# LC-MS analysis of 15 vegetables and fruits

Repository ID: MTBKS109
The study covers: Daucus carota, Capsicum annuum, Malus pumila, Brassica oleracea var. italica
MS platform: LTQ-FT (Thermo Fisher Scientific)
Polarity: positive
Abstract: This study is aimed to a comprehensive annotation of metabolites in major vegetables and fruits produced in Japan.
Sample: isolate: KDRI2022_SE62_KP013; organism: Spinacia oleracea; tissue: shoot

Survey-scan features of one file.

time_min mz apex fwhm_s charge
64.81 673.218 3.4e4 130 -
64.81 748.641 1.9e4 44 -
64.81 665.389 1.7e4 15 -
64.87 627.283 3.8e4 55 1
64.95 761.304 6.2e4 17 1
64.95 646.295 4.5e4 22 -
64.95 685.277 2.5e4 25 1
64.95 638.235 2.2e4 17 -
65.01 875.332 2.9e4 17 -
65.17 294.243 4.0e4 18 -
65.23 268.133 1.9e4 23 -
65.32 907.359 3.7e4 18 1
65.39 671.325 1.4e5 23 1
65.39 307.227 6.3e4 19 -
65.39 233.190 4.9e4 19 -
65.39 1314.711 4.8e4 19 -
65.39 344.148 4.1e4 19 2
65.39 352.135 3.6e4 23 -
65.39 702.255 3.0e4 19 1
65.39 668.819 2.9e4 19 -
65.39 793.381 2.5e4 23 -
65.39 811.397 1.8e4 42 -
65.39 780.440 1.5e4 19 -
65.47 341.163 2.6e4 29 -
65.56 230.248 9.5e4 19 -
65.56 893.344 5.0e4 19 1
65.56 1291.618 3.1e4 19 -
65.63 1285.552 1.5e5 14 1
65.63 611.250 7.2e4 23 1
65.63 642.265 5.2e4 23 -
65.63 641.259 3.3e4 28 -
65.63 843.094 2.3e4 83 -
65.63 983.411 2.2e4 55 1
65.63 538.219 1.5e4 18 -
65.71 1125.544 5.2e4 23 1
65.71 633.290 3.8e4 18 -
65.71 747.086 2.2e4 79 -
65.79 625.263 3.2e4 19 1
65.79 751.770 1.8e4 34 -
65.94 767.232 4.8e4 24 1
